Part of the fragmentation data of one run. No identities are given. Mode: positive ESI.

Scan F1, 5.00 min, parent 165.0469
{"x": [83.057, 84.929, 120.042, 122.040, 133.028, 143.945, 147.043, 149.057, 163.008, 165.047], "relInt": [10, 12, 39, 22, 12, 19, 13, 10, 11, 100]}

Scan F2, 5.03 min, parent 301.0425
{"x": [98.026, 110.036, 185.101, 201.060, 212.029, 235.038, 246.041, 276.065, 276.181, 301.044], "relInt": [14, 24, 13, 13, 17, 14, 14, 17, 15, 100]}

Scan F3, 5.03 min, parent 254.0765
{"x": [99.032, 110.034, 112.042, 125.027, 136.030, 167.059, 195.047, 224.010, 235.017, 254.075], "relInt": [14, 18, 11, 16, 11, 19, 92, 12, 11, 100]}

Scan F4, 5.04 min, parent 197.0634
{"x": [98.027, 100.043, 120.038, 124.068, 141.077, 154.024, 169.076, 180.043, 181.043, 197.064], "relInt": [5, 2, 5, 5, 1, 3, 11, 2, 1, 100]}

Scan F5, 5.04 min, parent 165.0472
{"x": [84.054, 84.928, 120.041, 120.946, 122.042, 124.046, 125.946, 147.044, 149.057, 165.049], "relInt": [9, 12, 20, 9, 12, 9, 15, 10, 11, 100]}

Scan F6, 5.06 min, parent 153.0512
{"x": [97.032, 123.050, 124.024, 125.030, 134.010, 135.046, 138.029, 143.007, 148.927, 153.052], "relInt": [4, 9, 5, 5, 4, 33, 6, 3, 4, 100]}

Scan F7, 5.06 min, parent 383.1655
{"x": [88.008, 133.016, 136.033, 215.069, 217.045, 237.048, 273.074, 296.058, 315.048, 363.058], "relInt": [38, 100, 30, 46, 32, 31, 23, 29, 54, 47]}

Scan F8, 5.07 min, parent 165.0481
{"x": [97.042, 97.960, 107.037, 120.039, 121.031, 123.049, 136.023, 139.076, 146.024, 165.046], "relInt": [10, 10, 10, 58, 15, 13, 9, 13, 11, 100]}

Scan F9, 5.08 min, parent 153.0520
{"x": [96.048, 110.022, 110.046, 122.044, 123.050, 124.053, 135.045, 135.879, 136.056, 153.050], "relInt": [4, 3, 7, 3, 20, 11, 12, 3, 3, 100]}

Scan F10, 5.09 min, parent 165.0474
{"x": [102.932, 120.040, 121.022, 122.044, 123.050, 125.995, 134.039, 149.004, 163.009, 165.050], "relInt": [10, 21, 10, 17, 11, 12, 23, 9, 12, 100]}

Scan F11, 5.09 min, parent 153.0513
{"x": [80.020, 107.026, 109.039, 110.023, 111.968, 120.040, 123.050, 135.048, 149.001, 153.052], "relInt": [5, 6, 6, 5, 5, 5, 42, 28, 7, 100]}

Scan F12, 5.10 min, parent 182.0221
{"x": [86.064, 112.028, 127.078, 138.013, 140.017, 153.055, 153.088, 156.008, 164.015, 182.021], "relInt": [17, 9, 13, 12, 16, 11, 15, 11, 40, 100]}

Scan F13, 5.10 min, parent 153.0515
{"x": [94.034, 106.030, 108.022, 110.019, 122.041, 123.052, 135.049, 136.051, 138.020, 153.051], "relInt": [4, 6, 3, 5, 8, 19, 14, 9, 4, 100]}

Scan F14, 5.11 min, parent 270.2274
{"x": [85.071, 118.027, 156.964, 158.011, 211.072, 223.032, 250.021, 257.049, 264.988, 270.228], "relInt": [9, 5, 6, 5, 9, 6, 5, 12, 5, 100]}

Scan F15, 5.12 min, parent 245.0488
{"x": [86.032, 98.024, 103.017, 120.040, 128.057, 154.018, 172.043, 223.019, 235.054, 245.051], "relInt": [14, 13, 16, 75, 12, 11, 10, 11, 15, 100]}

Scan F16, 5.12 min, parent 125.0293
{"x": [84.930, 95.029, 96.045, 125.028], "relInt": [14, 5, 8, 100]}

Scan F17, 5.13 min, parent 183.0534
{"x": [83.022, 86.066, 110.031, 114.916, 127.082, 155.063, 156.087, 157.075, 164.049, 183.054], "relInt": [16, 25, 30, 22, 31, 28, 19, 15, 14, 100]}

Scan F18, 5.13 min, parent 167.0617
{"x": [84.933, 93.035, 102.934, 120.040, 125.943, 135.046, 139.080, 143.952, 151.034, 167.061], "relInt": [18, 8, 14, 38, 17, 7, 11, 9, 11, 100]}

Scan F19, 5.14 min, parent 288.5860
{"x": [80.920, 86.068, 110.033, 116.032, 175.053, 214.948, 223.064, 223.084, 251.066, 252.086], "relInt": [12, 32, 100, 78, 11, 12, 16, 32, 44, 11]}

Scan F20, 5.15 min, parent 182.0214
{"x": [86.078, 110.033, 145.009, 155.066, 156.024, 163.032, 164.012, 165.050, 177.893, 182.021], "relInt": [8, 12, 7, 22, 7, 12, 12, 12, 8, 100]}

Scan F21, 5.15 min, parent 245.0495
{"x": [83.039, 86.069, 98.025, 120.042, 154.018, 159.028, 218.029, 221.077, 227.057, 245.049], "relInt": [11, 11, 11, 18, 11, 12, 10, 10, 10, 100]}

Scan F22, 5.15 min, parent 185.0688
{"x": [86.067, 95.028, 133.929, 140.065, 143.952, 156.069, 161.015, 171.920, 179.898, 185.065], "relInt": [39, 14, 21, 15, 19, 13, 13, 17, 18, 100]}

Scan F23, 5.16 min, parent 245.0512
{"x": [76.015, 120.041, 137.040, 138.039, 154.024, 180.896, 181.040, 214.044, 217.089, 245.047], "relInt": [11, 38, 10, 10, 19, 9, 33, 12, 12, 100]}

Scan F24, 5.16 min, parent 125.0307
{"x": [80.032, 84.928, 96.035, 97.057, 108.994, 120.929, 125.030], "relInt": [11, 25, 9, 8, 12, 13, 100]}

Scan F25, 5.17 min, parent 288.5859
{"x": [84.053, 86.065, 110.035, 116.032, 178.077, 182.237, 208.830, 223.084, 251.069, 264.090], "relInt": [9, 29, 100, 66, 13, 9, 9, 36, 30, 10]}

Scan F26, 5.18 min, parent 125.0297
{"x": [82.038, 84.931, 85.933, 97.050, 108.025, 113.984, 116.934, 125.031], "relInt": [8, 13, 9, 5, 6, 9, 4, 100]}

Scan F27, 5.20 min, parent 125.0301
{"x": [83.051, 84.930, 97.042, 102.955, 115.926, 125.031], "relInt": [8, 7, 7, 6, 6, 100]}

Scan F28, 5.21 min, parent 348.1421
{"x": [95.054, 103.023, 120.042, 121.046, 147.035, 149.011, 166.033, 167.033, 172.067, 302.150], "relInt": [5, 6, 100, 5, 3, 3, 96, 10, 3, 3]}

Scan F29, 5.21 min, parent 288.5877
{"x": [84.052, 86.067, 110.034, 116.032, 129.060, 136.032, 165.000, 178.075, 183.092, 279.043], "relInt": [77, 50, 95, 62, 41, 100, 29, 26, 40, 48]}

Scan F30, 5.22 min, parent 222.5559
{"x": [84.016, 84.051, 86.067, 107.013, 129.061, 130.007, 133.035, 166.031, 173.072, 175.079], "relInt": [100, 63, 84, 23, 26, 70, 38, 30, 36, 26]}

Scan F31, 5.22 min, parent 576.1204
{"x": [84.053, 129.061, 217.050, 251.071, 266.040, 279.049, 299.115, 314.072, 315.076, 576.121], "relInt": [34, 48, 48, 27, 24, 28, 45, 100, 20, 59]}

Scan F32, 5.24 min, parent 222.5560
{"x": [84.016, 86.065, 107.012, 122.036, 130.007, 171.043, 173.071, 175.027, 207.093, 221.025], "relInt": [100, 21, 31, 19, 78, 19, 30, 20, 23, 21]}

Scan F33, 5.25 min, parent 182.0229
{"x": [86.067, 110.033, 136.030, 138.024, 139.042, 153.091, 155.068, 164.015, 166.040, 182.022], "relInt": [7, 9, 9, 12, 9, 23, 15, 14, 7, 100]}

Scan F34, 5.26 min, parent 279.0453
{"x": [84.934, 86.069, 91.020, 116.031, 117.027, 129.060, 136.031, 146.991, 227.064, 279.048], "relInt": [22, 36, 20, 95, 17, 18, 100, 17, 15, 29]}

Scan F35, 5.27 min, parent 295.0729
{"x": [83.056, 86.068, 91.024, 121.057, 122.033, 182.024, 219.075, 250.125, 266.051, 266.994], "relInt": [7, 100, 9, 16, 13, 8, 7, 9, 9, 8]}

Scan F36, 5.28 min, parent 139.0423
{"x": [82.039, 94.027, 96.034, 98.950, 109.041, 110.041, 111.060, 121.037, 122.031, 139.042], "relInt": [1, 3, 4, 2, 10, 2, 2, 36, 3, 100]}

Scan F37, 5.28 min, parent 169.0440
{"x": [84.933, 86.069, 114.056, 121.032, 141.061, 150.007, 151.039, 151.075, 156.031, 169.043], "relInt": [6, 7, 8, 6, 26, 6, 9, 6, 7, 100]}

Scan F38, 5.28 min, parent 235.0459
{"x": [84.018, 86.050, 107.050, 110.037, 177.023, 179.066, 186.069, 191.926, 207.061, 235.044], "relInt": [7, 10, 9, 31, 7, 11, 7, 8, 12, 100]}

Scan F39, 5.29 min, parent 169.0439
{"x": [89.041, 98.028, 99.034, 105.038, 121.037, 123.007, 123.039, 134.038, 158.972, 169.045], "relInt": [8, 6, 7, 7, 13, 7, 6, 15, 6, 100]}

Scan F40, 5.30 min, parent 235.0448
{"x": [82.019, 110.036, 137.026, 147.058, 157.847, 206.047, 207.051, 211.075, 232.051, 235.047], "relInt": [12, 31, 27, 10, 10, 8, 8, 10, 10, 100]}

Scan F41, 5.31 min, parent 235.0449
{"x": [98.031, 113.992, 129.064, 162.046, 162.967, 166.007, 194.958, 207.044, 222.013, 235.045], "relInt": [10, 11, 20, 11, 13, 10, 12, 17, 14, 100]}

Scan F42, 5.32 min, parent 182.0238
{"x": [84.931, 98.954, 135.048, 138.042, 153.089, 155.106, 156.029, 156.088, 164.019, 182.024], "relInt": [9, 15, 11, 16, 14, 11, 12, 11, 55, 100]}

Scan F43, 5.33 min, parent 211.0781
{"x": [86.069, 98.028, 114.052, 138.085, 139.090, 154.024, 155.107, 183.089, 189.023, 211.078], "relInt": [14, 4, 3, 5, 2, 2, 4, 7, 2, 100]}

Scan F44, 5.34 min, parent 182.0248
{"x": [110.031, 123.000, 138.023, 139.043, 153.092, 155.068, 156.016, 156.089, 164.020, 182.024], "relInt": [19, 13, 15, 13, 23, 30, 12, 24, 59, 100]}

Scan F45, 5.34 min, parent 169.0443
{"x": [80.023, 84.931, 98.028, 133.019, 133.967, 139.035, 140.914, 152.020, 166.022, 169.043], "relInt": [7, 9, 8, 10, 8, 7, 8, 7, 9, 100]}

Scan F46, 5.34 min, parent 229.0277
{"x": [84.053, 101.936, 116.034, 126.031, 129.060, 139.020, 141.056, 181.040, 211.047, 211.074], "relInt": [20, 11, 15, 11, 26, 11, 18, 100, 13, 11]}

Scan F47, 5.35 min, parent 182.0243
{"x": [86.068, 112.045, 135.049, 140.027, 155.067, 156.071, 164.020, 169.001, 171.903, 182.025], "relInt": [11, 8, 14, 10, 8, 14, 10, 8, 8, 100]}

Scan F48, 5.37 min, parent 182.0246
{"x": [135.053, 138.051, 139.031, 139.878, 140.027, 153.092, 155.070, 155.122, 164.019, 182.026], "relInt": [6, 7, 9, 6, 13, 14, 17, 8, 9, 100]}

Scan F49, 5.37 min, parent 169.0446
{"x": [98.017, 98.064, 113.071, 122.048, 131.019, 133.058, 140.024, 140.083, 152.080, 169.045], "relInt": [9, 8, 11, 8, 7, 6, 6, 8, 7, 100]}

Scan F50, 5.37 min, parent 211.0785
{"x": [86.068, 98.029, 114.054, 138.077, 154.025, 155.103, 183.092, 194.060, 196.131, 211.079], "relInt": [14, 2, 5, 3, 9, 1, 7, 1, 1, 100]}

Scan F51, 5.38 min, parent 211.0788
{"x": [86.069, 98.026, 114.054, 127.045, 138.083, 154.027, 155.032, 183.094, 184.089, 211.078], "relInt": [17, 6, 4, 2, 3, 12, 2, 4, 2, 100]}

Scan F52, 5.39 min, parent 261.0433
{"x": [98.030, 107.014, 129.061, 136.033, 145.030, 155.029, 190.007, 233.045, 253.059, 261.043], "relInt": [9, 10, 5, 27, 4, 8, 4, 6, 6, 100]}

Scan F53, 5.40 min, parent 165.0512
{"x": [82.039, 120.043, 122.044, 123.055, 124.051, 132.034, 139.037, 150.995, 161.957, 165.053], "relInt": [10, 25, 24, 12, 9, 10, 12, 10, 9, 100]}

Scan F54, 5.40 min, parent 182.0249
{"x": [86.070, 127.085, 136.028, 140.022, 153.045, 153.090, 155.075, 156.012, 164.022, 182.024], "relInt": [19, 16, 18, 19, 15, 54, 19, 17, 73, 100]}

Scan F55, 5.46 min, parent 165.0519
{"x": [84.935, 86.070, 120.043, 122.048, 123.056, 137.071, 140.001, 146.926, 163.013, 165.051], "relInt": [32, 12, 44, 18, 12, 23, 23, 13, 15, 100]}

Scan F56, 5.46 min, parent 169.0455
{"x": [85.047, 86.924, 111.058, 113.074, 122.048, 124.082, 135.042, 138.084, 150.066, 169.046], "relInt": [9, 7, 7, 11, 6, 11, 8, 6, 9, 100]}

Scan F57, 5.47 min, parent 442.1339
{"x": [86.068, 133.021, 183.092, 185.111, 213.020, 230.046, 231.051, 233.055, 244.053, 245.051], "relInt": [11, 4, 5, 12, 5, 100, 5, 5, 23, 6]}

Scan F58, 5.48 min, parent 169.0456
{"x": [85.939, 86.029, 86.947, 98.069, 99.088, 122.041, 126.049, 137.994, 141.063, 169.045], "relInt": [9, 8, 8, 9, 9, 8, 8, 9, 22, 100]}

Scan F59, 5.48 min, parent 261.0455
{"x": [98.032, 107.016, 119.013, 136.034, 155.032, 189.014, 215.042, 234.064, 244.092, 261.042], "relInt": [18, 15, 21, 31, 15, 10, 12, 14, 29, 100]}

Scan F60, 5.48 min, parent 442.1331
{"x": [86.071, 147.031, 173.083, 185.102, 213.024, 213.093, 229.082, 230.044, 231.048, 244.056], "relInt": [10, 4, 4, 6, 7, 5, 4, 100, 18, 26]}

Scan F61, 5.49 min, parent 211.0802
{"x": [86.069, 98.030, 114.056, 138.086, 154.026, 167.107, 180.016, 183.094, 194.057, 211.081], "relInt": [12, 7, 4, 2, 5, 2, 1, 5, 1, 100]}

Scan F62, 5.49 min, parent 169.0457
{"x": [85.941, 85.985, 111.055, 112.058, 113.073, 121.037, 124.071, 141.038, 151.085, 169.046], "relInt": [12, 12, 9, 9, 10, 12, 13, 24, 9, 100]}

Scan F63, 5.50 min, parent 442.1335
{"x": [86.070, 120.044, 136.036, 213.021, 213.094, 230.044, 231.041, 244.056, 245.058, 283.251], "relInt": [18, 4, 4, 6, 6, 100, 9, 29, 7, 5]}

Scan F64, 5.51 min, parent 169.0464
{"x": [79.031, 83.949, 98.028, 104.039, 121.038, 141.058, 145.014, 145.983, 150.066, 169.046], "relInt": [9, 8, 13, 13, 10, 12, 18, 14, 9, 100]}

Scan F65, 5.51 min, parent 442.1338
{"x": [86.071, 110.037, 133.022, 147.033, 213.026, 230.044, 231.046, 244.057, 245.059, 337.036], "relInt": [11, 5, 4, 8, 6, 100, 13, 21, 6, 5]}

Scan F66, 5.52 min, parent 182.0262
{"x": [86.074, 117.028, 138.032, 139.042, 153.088, 155.071, 156.098, 164.028, 164.904, 182.024], "relInt": [15, 15, 28, 22, 15, 34, 17, 18, 18, 100]}

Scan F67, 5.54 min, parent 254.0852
{"x": [111.037, 112.053, 123.080, 141.031, 154.032, 195.057, 219.145, 225.086, 233.039, 254.085], "relInt": [9, 8, 10, 9, 9, 57, 14, 8, 10, 100]}

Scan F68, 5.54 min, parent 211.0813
{"x": [86.070, 97.046, 98.028, 127.051, 138.087, 154.027, 155.109, 166.968, 183.091, 211.081], "relInt": [19, 2, 9, 4, 3, 7, 4, 1, 7, 100]}

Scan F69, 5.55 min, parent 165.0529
{"x": [83.060, 110.039, 110.069, 120.043, 121.007, 121.044, 122.049, 148.038, 156.030, 165.055], "relInt": [12, 11, 13, 54, 13, 11, 18, 10, 25, 100]}

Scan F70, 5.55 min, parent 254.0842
{"x": [82.048, 120.040, 137.057, 153.018, 154.028, 165.016, 167.020, 195.053, 241.051, 254.085], "relInt": [12, 12, 11, 17, 13, 12, 12, 45, 11, 100]}

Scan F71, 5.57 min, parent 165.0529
{"x": [120.045, 125.947, 132.033, 135.046, 136.054, 139.048, 147.038, 154.097, 161.958, 165.055], "relInt": [22, 7, 9, 9, 7, 14, 8, 7, 7, 100]}

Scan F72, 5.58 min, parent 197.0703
{"x": [86.071, 99.031, 100.044, 116.037, 120.044, 129.065, 141.093, 154.028, 169.085, 197.071], "relInt": [2, 2, 2, 1, 16, 2, 2, 3, 8, 100]}

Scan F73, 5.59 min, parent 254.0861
{"x": [98.030, 101.039, 110.038, 120.046, 125.036, 166.017, 167.068, 178.081, 195.058, 254.086], "relInt": [15, 11, 27, 12, 14, 17, 35, 14, 29, 100]}

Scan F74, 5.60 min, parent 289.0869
{"x": [84.055, 86.070, 110.038, 116.036, 129.064, 136.034, 155.072, 181.082, 279.048, 282.094], "relInt": [87, 26, 58, 28, 41, 100, 24, 37, 28, 24]}

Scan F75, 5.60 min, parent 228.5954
{"x": [84.054, 86.071, 105.038, 106.042, 116.035, 129.063, 130.066, 181.039, 183.095, 197.103], "relInt": [61, 57, 100, 10, 61, 36, 11, 16, 9, 13]}

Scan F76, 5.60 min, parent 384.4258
{"x": [101.040, 110.038, 155.046, 183.096, 207.063, 217.056, 266.045, 296.069, 315.057, 363.071], "relInt": [24, 100, 55, 24, 23, 38, 39, 27, 50, 79]}

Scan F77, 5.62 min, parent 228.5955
{"x": [84.053, 86.069, 101.077, 105.038, 116.035, 125.035, 129.064, 181.044, 183.093, 211.045], "relInt": [47, 99, 24, 100, 99, 41, 36, 72, 26, 38]}

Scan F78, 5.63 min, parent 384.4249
{"x": [86.069, 110.039, 155.046, 183.099, 215.076, 217.055, 296.072, 314.077, 315.067, 363.074], "relInt": [43, 96, 62, 25, 24, 25, 38, 30, 49, 100]}

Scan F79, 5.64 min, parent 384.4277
{"x": [110.039, 155.046, 207.064, 215.075, 217.056, 249.029, 266.045, 315.060, 363.072, 378.764], "relInt": [72, 32, 28, 27, 48, 28, 66, 54, 100, 31]}

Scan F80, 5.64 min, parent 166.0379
{"x": [84.934, 102.941, 120.045, 122.046, 124.053, 135.051, 140.007, 147.057, 149.062, 151.067], "relInt": [46, 20, 100, 20, 23, 14, 14, 13, 27, 13]}

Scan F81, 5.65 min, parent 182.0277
{"x": [99.028, 110.037, 140.026, 140.044, 155.075, 156.033, 156.093, 160.033, 164.079, 182.029], "relInt": [9, 10, 9, 11, 18, 11, 8, 10, 12, 100]}

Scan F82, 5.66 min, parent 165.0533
{"x": [83.035, 84.936, 120.042, 122.045, 123.051, 127.011, 147.044, 149.063, 151.044, 165.055], "relInt": [9, 17, 19, 7, 9, 9, 15, 10, 9, 100]}

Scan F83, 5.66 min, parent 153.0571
{"x": [110.029, 112.118, 115.055, 122.045, 123.054, 135.053, 136.054, 137.036, 139.018, 153.057], "relInt": [5, 5, 9, 10, 23, 29, 6, 6, 5, 100]}

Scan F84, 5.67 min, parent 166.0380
{"x": [84.935, 120.045, 122.046, 123.053, 126.013, 135.052, 138.051, 143.018, 147.046, 166.037], "relInt": [69, 100, 50, 20, 23, 24, 18, 19, 18, 99]}

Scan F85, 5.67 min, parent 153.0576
{"x": [99.920, 108.047, 110.024, 120.032, 122.046, 123.054, 124.032, 124.058, 135.052, 153.057], "relInt": [4, 5, 5, 3, 4, 15, 4, 8, 11, 100]}

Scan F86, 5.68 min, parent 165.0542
{"x": [83.041, 84.933, 86.074, 103.017, 117.023, 120.040, 124.050, 147.043, 148.004, 165.054], "relInt": [9, 11, 9, 9, 10, 52, 9, 10, 8, 100]}

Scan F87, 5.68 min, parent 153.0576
{"x": [107.022, 111.915, 118.905, 123.054, 124.027, 125.032, 135.050, 136.059, 140.003, 153.060], "relInt": [4, 6, 4, 24, 4, 5, 20, 4, 4, 100]}

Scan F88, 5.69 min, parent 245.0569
{"x": [86.069, 120.044, 148.041, 153.024, 154.027, 157.980, 181.046, 197.083, 218.075, 245.060], "relInt": [20, 66, 21, 23, 22, 21, 60, 15, 20, 100]}

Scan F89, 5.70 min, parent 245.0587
{"x": [83.034, 86.071, 87.075, 98.027, 120.043, 121.047, 134.015, 153.012, 221.087, 245.059], "relInt": [10, 10, 12, 13, 55, 13, 11, 10, 20, 100]}

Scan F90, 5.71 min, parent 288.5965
{"x": [84.056, 86.072, 98.949, 110.038, 116.037, 136.035, 178.080, 223.088, 251.076, 266.869], "relInt": [16, 29, 16, 100, 82, 19, 21, 40, 56, 14]}

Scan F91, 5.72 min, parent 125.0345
{"x": [84.936, 97.049, 102.937, 125.034], "relInt": [24, 8, 6, 100]}

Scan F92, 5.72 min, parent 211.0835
{"x": [84.097, 86.071, 98.031, 114.057, 138.086, 154.027, 169.090, 183.099, 184.098, 211.083], "relInt": [2, 6, 9, 4, 8, 10, 2, 13, 2, 100]}

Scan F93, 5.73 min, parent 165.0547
{"x": [84.933, 95.024, 120.051, 122.050, 123.057, 135.052, 138.045, 149.064, 149.958, 165.055], "relInt": [6, 8, 11, 7, 10, 6, 6, 6, 7, 100]}

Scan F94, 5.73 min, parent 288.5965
{"x": [83.034, 86.071, 110.039, 116.036, 117.037, 136.045, 211.090, 223.098, 251.080, 252.073], "relInt": [15, 12, 100, 57, 18, 22, 14, 23, 33, 20]}

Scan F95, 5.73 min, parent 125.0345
{"x": [84.934, 96.038, 102.939, 108.012, 125.034], "relInt": [9, 6, 11, 13, 100]}

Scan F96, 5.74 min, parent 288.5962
{"x": [86.071, 110.038, 116.037, 136.034, 138.027, 178.081, 196.965, 223.093, 251.080, 271.023], "relInt": [12, 32, 100, 16, 7, 16, 8, 30, 34, 6]}

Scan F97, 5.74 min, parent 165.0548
{"x": [85.015, 103.024, 107.016, 120.046, 122.048, 123.048, 135.052, 137.069, 149.065, 165.055], "relInt": [8, 12, 8, 27, 14, 10, 17, 10, 14, 100]}

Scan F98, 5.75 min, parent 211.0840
{"x": [86.071, 98.035, 114.059, 127.048, 138.086, 154.028, 155.033, 168.093, 183.099, 211.085], "relInt": [17, 10, 3, 2, 8, 5, 4, 2, 12, 100]}

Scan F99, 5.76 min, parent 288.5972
{"x": [84.055, 86.071, 110.041, 116.037, 117.042, 136.036, 223.089, 251.075, 252.080, 279.058], "relInt": [16, 42, 100, 97, 12, 12, 19, 30, 19, 21]}

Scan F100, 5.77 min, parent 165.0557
{"x": [84.934, 120.048, 122.049, 123.057, 124.049, 125.955, 137.071, 139.082, 147.051, 165.054], "relInt": [34, 35, 16, 33, 14, 13, 13, 18, 14, 100]}

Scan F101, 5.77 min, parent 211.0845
{"x": [86.071, 98.032, 114.057, 133.049, 138.091, 154.030, 155.035, 155.106, 183.094, 211.085], "relInt": [22, 4, 2, 1, 4, 6, 2, 1, 3, 100]}

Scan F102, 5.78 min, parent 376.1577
{"x": [86.035, 117.033, 119.051, 145.060, 159.071, 159.114, 211.083, 230.086, 245.065, 376.159], "relInt": [89, 21, 31, 100, 47, 13, 17, 33, 16, 51]}

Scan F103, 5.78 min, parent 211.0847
{"x": [86.071, 98.032, 114.055, 138.087, 154.030, 155.111, 181.023, 183.098, 193.983, 211.085], "relInt": [18, 7, 5, 4, 3, 1, 1, 3, 1, 100]}

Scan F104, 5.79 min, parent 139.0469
{"x": [93.019, 94.038, 98.031, 108.037, 109.045, 110.028, 119.027, 120.005, 121.041, 139.045], "relInt": [4, 2, 2, 8, 14, 3, 2, 3, 25, 100]}

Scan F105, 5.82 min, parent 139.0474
{"x": [96.041, 109.048, 112.053, 116.939, 120.006, 121.041, 121.068, 122.043, 139.046], "relInt": [7, 3, 4, 4, 3, 33, 7, 10, 100]}

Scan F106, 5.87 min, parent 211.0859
{"x": [86.071, 98.032, 114.062, 127.049, 138.091, 154.028, 155.043, 155.111, 183.098, 211.085], "relInt": [15, 8, 4, 2, 5, 2, 1, 4, 5, 100]}

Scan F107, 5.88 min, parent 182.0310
{"x": [140.029, 153.096, 154.002, 154.017, 155.008, 156.095, 163.043, 164.026, 165.080, 182.032], "relInt": [7, 13, 7, 6, 6, 13, 11, 7, 8, 100]}

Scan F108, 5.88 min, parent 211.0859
{"x": [86.072, 98.030, 114.059, 135.984, 138.089, 154.032, 155.038, 183.097, 185.113, 211.086], "relInt": [16, 6, 2, 2, 2, 4, 3, 10, 2, 100]}

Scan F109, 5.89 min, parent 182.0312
{"x": [85.052, 105.004, 110.041, 116.963, 139.048, 153.097, 155.076, 156.097, 158.974, 182.031], "relInt": [10, 9, 15, 9, 9, 12, 13, 11, 12, 100]}

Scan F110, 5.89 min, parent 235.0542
{"x": [86.072, 100.048, 120.048, 122.068, 128.023, 129.070, 166.016, 203.047, 217.026, 235.054], "relInt": [18, 9, 12, 9, 10, 13, 11, 14, 10, 100]}

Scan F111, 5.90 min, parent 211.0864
{"x": [86.072, 98.032, 114.060, 127.054, 138.089, 153.023, 154.029, 155.039, 183.099, 211.086], "relInt": [17, 7, 3, 2, 5, 2, 3, 2, 8, 100]}

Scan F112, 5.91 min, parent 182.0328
{"x": [111.015, 112.029, 121.042, 135.054, 136.076, 137.040, 140.032, 155.072, 164.026, 182.031], "relInt": [11, 8, 10, 16, 9, 9, 21, 24, 42, 100]}

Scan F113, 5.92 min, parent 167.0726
{"x": [120.047, 121.048, 123.066, 124.051, 139.018, 139.081, 148.977, 151.054, 161.028, 167.072], "relInt": [99, 16, 14, 28, 13, 14, 14, 16, 16, 100]}

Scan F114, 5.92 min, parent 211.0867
{"x": [86.072, 98.031, 114.060, 126.033, 138.090, 150.088, 154.034, 155.111, 183.102, 211.086], "relInt": [13, 5, 3, 1, 3, 1, 6, 3, 2, 100]}

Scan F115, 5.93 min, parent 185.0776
{"x": [86.073, 139.949, 140.070, 147.030, 148.921, 157.095, 161.025, 161.926, 161.962, 185.077], "relInt": [34, 8, 24, 11, 22, 15, 8, 29, 14, 100]}

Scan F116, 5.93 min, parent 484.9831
{"x": [123.055, 130.024, 215.081, 224.985, 226.971, 297.993, 298.987, 308.066, 317.958, 484.982], "relInt": [4, 4, 16, 5, 6, 7, 4, 5, 5, 100]}

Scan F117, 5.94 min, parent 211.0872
{"x": [86.073, 98.034, 138.089, 153.021, 154.030, 155.114, 166.076, 183.098, 184.108, 211.088], "relInt": [17, 5, 6, 2, 4, 2, 2, 5, 2, 100]}

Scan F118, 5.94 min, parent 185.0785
{"x": [86.071, 98.967, 112.085, 114.925, 116.919, 140.064, 148.925, 162.954, 163.925, 185.080], "relInt": [21, 11, 12, 13, 12, 13, 19, 13, 11, 100]}

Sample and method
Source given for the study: Escherichia coli
MS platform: maXis 4G
Preparation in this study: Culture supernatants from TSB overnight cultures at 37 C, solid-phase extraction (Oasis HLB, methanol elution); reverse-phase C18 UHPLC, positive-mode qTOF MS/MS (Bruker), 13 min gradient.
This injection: material: culture supernatant; extract: solid-phase extraction, methanol eluate; medium: tryptic soy broth
Study: AMG Bloom Attack
MassIVE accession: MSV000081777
